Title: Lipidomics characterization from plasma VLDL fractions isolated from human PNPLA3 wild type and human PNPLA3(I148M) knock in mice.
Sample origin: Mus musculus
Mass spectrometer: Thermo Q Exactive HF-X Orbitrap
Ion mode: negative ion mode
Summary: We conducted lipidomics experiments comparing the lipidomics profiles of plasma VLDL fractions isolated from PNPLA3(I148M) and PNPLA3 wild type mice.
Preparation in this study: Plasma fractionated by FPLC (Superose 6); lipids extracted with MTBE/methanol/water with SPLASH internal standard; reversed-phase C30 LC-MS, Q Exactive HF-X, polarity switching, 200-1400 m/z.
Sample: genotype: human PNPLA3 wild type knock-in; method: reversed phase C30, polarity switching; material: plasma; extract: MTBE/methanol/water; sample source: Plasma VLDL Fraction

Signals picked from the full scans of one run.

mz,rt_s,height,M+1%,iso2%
236.1057,195,4.4e4,-,-
301.5267,195,4.4e4,-,-
248.8306,196,8.9e4,-,-
380.9312,196,5.7e4,-,-
486.3417,196,3.9e4,-,-
534.8662,197,5.9e4,-,-
334.0265,197,5.5e4,-,-
426.8861,197,4.5e4,-,-
556.8716,197,5.9e4,-,-
490.8587,197,5.2e4,-,-
506.8725,197,4.7e4,-,-
357.9047,198,7.7e4,-,-
460.8918,198,6.3e4,-,-
244.0553,199,7.2e4,-,-
587.9071,199,5.2e4,-,-
272.8987,199,5.2e4,-,-
582.9090,200,6.5e4,-,-
472.9111,200,5.6e4,-,-
316.0961,200,5.3e4,-,-
239.9029,200,4.7e4,-,-
513.3697,201,9.7e4,-,-
262.9895,201,6.9e4,-,-
383.0801,201,3.8e4,-,-
347.8760,202,6.9e4,-,-
542.8538,202,6.5e4,-,-
212.9878,202,4.3e4,-,-
638.8129,203,6.7e4,-,-
371.1190,203,5.6e4,-,-
844.9480,203,5.3e4,-,-
372.9016,203,4.9e4,-,-
571.8935,204,5.2e4,-,-
229.0080,205,7.0e4,-,-
588.8358,205,6.1e4,-,-
249.9640,205,6.0e4,-,-
641.3786,205,8.1e4,-,-
590.8979,205,5.6e4,-,-
621.8677,205,4.2e4,-,-
227.9063,207,5.1e4,-,-
212.9790,208,6.6e4,-,-
223.7977,208,6.1e4,-,-
231.0487,208,4.0e4,-,-
304.9144,211,7.3e4,-,-
349.8736,211,6.1e4,-,-
224.8034,212,4.0e4,-,-
484.3322,213,7.4e4,-,-
285.9093,213,6.1e4,-,-
519.9192,213,4.2e4,-,-
236.9295,213,8.7e4,-,-
585.9094,213,4.8e4,-,-
204.9564,213,4.6e4,-,-
380.9313,214,4.3e4,-,-
494.8525,215,6.1e4,-,-
334.0265,215,4.6e4,-,-
248.7302,217,9.3e4,-,-
226.9656,218,8.2e4,-,-
316.9613,218,5.8e4,-,-
534.8668,218,4.5e4,-,-
480.9609,219,6.5e4,-,-
371.8763,219,6.2e4,-,-
339.2004,219,3.9e4,-,-
251.0917,220,5.8e4,-,-
390.8216,220,5.0e4,-,-
353.9547,220,3.8e4,-,-
350.2706,221,1.6e5,31,-
272.8987,221,5.5e4,-,-
362.9418,221,4.7e4,-,-
238.0080,222,1.3e5,-,-
272.0510,223,4.6e4,-,-
248.8308,224,8.8e4,-,-
616.8700,224,7.6e4,-,-
634.8808,224,5.4e4,-,-
316.0962,224,5.0e4,-,-
248.9327,225,7.5e4,-,-
574.8185,225,5.2e4,-,-
556.8716,225,5.1e4,-,-
312.9202,225,4.5e4,-,-
548.8829,226,4.5e4,-,-
640.8102,227,8.2e4,-,-
590.8978,227,5.7e4,-,-
357.9046,228,8.4e4,-,-
508.8932,228,7.5e4,-,-
470.9132,228,5.0e4,-,-
460.8918,228,4.9e4,-,-
249.9640,229,6.4e4,-,-
249.0106,230,1.0e5,-,-
250.1592,230,8.6e4,-,-
247.7959,230,7.9e4,-,-
586.8376,232,6.7e4,-,-
540.9235,232,6.0e4,-,-
680.4149,233,9.7e4,-,-
222.8977,233,5.8e4,-,-
844.9477,233,5.5e4,-,-
573.8908,233,5.2e4,-,-
582.8816,233,4.5e4,-,-
201.0989,233,4.1e4,-,-
486.9520,234,6.6e4,-,-
304.9144,235,8.3e4,-,-
506.8721,236,8.1e4,-,-
514.8942,236,4.9e4,-,-
503.9065,236,4.2e4,-,-
